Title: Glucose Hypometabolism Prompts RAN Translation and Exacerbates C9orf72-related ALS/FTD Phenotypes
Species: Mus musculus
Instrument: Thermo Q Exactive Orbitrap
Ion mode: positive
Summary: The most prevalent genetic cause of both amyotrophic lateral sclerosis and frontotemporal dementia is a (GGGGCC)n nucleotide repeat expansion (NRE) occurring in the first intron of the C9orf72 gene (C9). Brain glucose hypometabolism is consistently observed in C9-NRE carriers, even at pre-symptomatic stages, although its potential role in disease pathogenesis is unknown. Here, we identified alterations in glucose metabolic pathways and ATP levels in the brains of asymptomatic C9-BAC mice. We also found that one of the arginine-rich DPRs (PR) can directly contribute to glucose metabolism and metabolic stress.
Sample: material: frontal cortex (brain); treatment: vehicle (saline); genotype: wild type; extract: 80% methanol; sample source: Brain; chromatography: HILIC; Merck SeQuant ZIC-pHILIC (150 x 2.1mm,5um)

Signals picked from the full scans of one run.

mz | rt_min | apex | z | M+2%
113.070 | 5.45 | 1.2e6 | 1 | -
137.058 | 5.45 | 6.7e5 | 1 | -
266.195 | 5.47 | 3.8e5 | 1 | -
196.096 | 5.49 | 4.5e5 | 1 | -
118.086 | 5.51 | 9.2e5 | - | -
95.060 | 5.53 | 6.1e5 | - | -
83.060 | 5.62 | 4.0e6 | - | -
123.055 | 5.64 | 1.4e6 | - | -
114.066 | 5.66 | 6.8e7 | 1 | -
227.124 | 5.66 | 1.6e7 | 1 | -
115.069 | 5.66 | 3.1e6 | 1 | -
136.048 | 5.66 | 1.3e6 | 1 | -
270.169 | 5.66 | 9.3e5 | 1 | -
115.063 | 5.66 | 8.2e5 | 1 | -
172.119 | 5.68 | 1.4e6 | 1 | -
124.086 | 5.68 | 6.0e5 | - | -
146.117 | 5.70 | 1.8e7 | 1 | -
81.044 | 5.70 | 1.5e6 | - | -
147.120 | 5.70 | 1.4e6 | 1 | -
178.122 | 5.70 | 6.3e5 | 1 | 5
170.096 | 5.70 | 4.2e5 | 1 | -
130.086 | 5.73 | 8.3e5 | 1 | -
130.122 | 5.77 | 4.6e5 | 1 | -
218.138 | 5.81 | 8.8e6 | 1 | 1
83.060 | 5.81 | 4.0e6 | - | -
150.091 | 5.81 | 6.3e5 | - | -
158.117 | 5.88 | 2.3e6 | 1 | -
102.127 | 5.88 | 1.4e6 | 1 | -
143.081 | 5.92 | 1.4e6 | 1 | -
241.154 | 5.94 | 4.0e6 | 1 | 1
138.054 | 5.94 | 7.7e5 | 1 | -
340.135 | 5.94 | 5.5e5 | 1 | -
83.060 | 5.97 | 3.9e6 | - | -
118.086 | 5.97 | 9.7e5 | - | -
229.154 | 5.99 | 1.6e6 | 1 | -
144.982 | 5.99 | 4.2e5 | - | -
234.076 | 5.99 | 4.0e5 | 1 | 5
104.070 | 6.01 | 7.2e5 | 1 | -
171.112 | 6.03 | 9.7e5 | - | -
166.122 | 6.05 | 1.4e6 | 1 | -
139.050 | 6.07 | 5.8e5 | 1 | -
238.104 | 6.12 | 1.4e6 | 1 | 18
114.091 | 6.12 | 1.2e6 | - | -
137.045 | 6.16 | 5.0e7 | 1 | -
273.083 | 6.16 | 6.9e5 | 1 | -
159.027 | 6.18 | 1.3e7 | 1 | -
175.001 | 6.18 | 3.5e6 | 1 | 7
200.053 | 6.18 | 3.5e6 | 1 | -
271.073 | 6.18 | 1.5e6 | 1 | 5
116.107 | 6.18 | 1.1e6 | 1 | -
178.072 | 6.18 | 9.0e5 | 1 | -
138.042 | 6.18 | 7.2e5 | 1 | -
295.065 | 6.20 | 4.2e6 | 1 | 1
83.060 | 6.20 | 3.8e6 | - | -
210.148 | 6.20 | 8.4e5 | 1 | -
181.009 | 6.20 | 5.3e5 | 1 | -
164.106 | 6.22 | 3.8e5 | - | -
195.098 | 6.24 | 1.3e6 | - | -
127.122 | 6.31 | 2.4e6 | 1 | -
102.066 | 6.38 | 4.6e5 | - | -
182.080 | 6.40 | 1.1e6 | 1 | -
122.096 | 6.40 | 4.4e5 | 1 | -
144.101 | 6.49 | 3.0e6 | 1 | -
178.122 | 6.55 | 4.0e6 | 1 | -
262.164 | 6.55 | 2.3e6 | 1 | 1
197.136 | 6.55 | 9.7e5 | - | -
196.080 | 6.57 | 1.1e6 | 1 | -
118.086 | 6.57 | 9.1e5 | - | -
186.098 | 6.57 | 4.0e5 | 1 | -
120.080 | 6.60 | 2.8e6 | 1 | -
166.086 | 6.62 | 1.3e7 | 1 | -
76.075 | 6.62 | 1.0e6 | 1 | -
268.103 | 6.64 | 7.2e5 | 1 | -
165.050 | 6.64 | 4.1e5 | - | -
196.132 | 6.68 | 8.4e6 | - | -
118.122 | 6.70 | 4.0e6 | 1 | -
176.106 | 6.70 | 4.1e5 | - | -
123.055 | 6.73 | 1.3e6 | - | -
204.135 | 6.73 | 5.3e5 | - | -
83.060 | 6.75 | 4.5e6 | - | -
81.044 | 6.75 | 1.2e6 | - | -
204.122 | 6.77 | 2.0e8 | 1 | 1
205.120 | 6.77 | 7.5e5 | - | -
86.096 | 6.79 | 1.0e6 | 1 | -
132.101 | 6.81 | 1.9e7 | 1 | -
227.085 | 6.81 | 5.4e6 | 1 | -
133.105 | 6.81 | 1.1e6 | 1 | -
173.128 | 6.81 | 7.1e5 | 1 | -
205.104 | 6.81 | 6.3e5 | 1 | -
243.059 | 6.81 | 4.1e5 | - | -
136.075 | 6.85 | 4.3e6 | 1 | -
114.091 | 6.89 | 1.5e6 | - | -
102.091 | 6.89 | 5.4e5 | 1 | -
163.132 | 6.92 | 3.4e6 | - | -
152.106 | 6.92 | 3.1e6 | 1 | -
158.153 | 6.92 | 9.1e5 | - | -
118.081 | 6.94 | 8.1e5 | - | -
104.070 | 6.94 | 5.3e5 | - | -
118.086 | 6.98 | 1.4e8 | 1 | -
176.139 | 6.98 | 1.3e7 | 1 | -
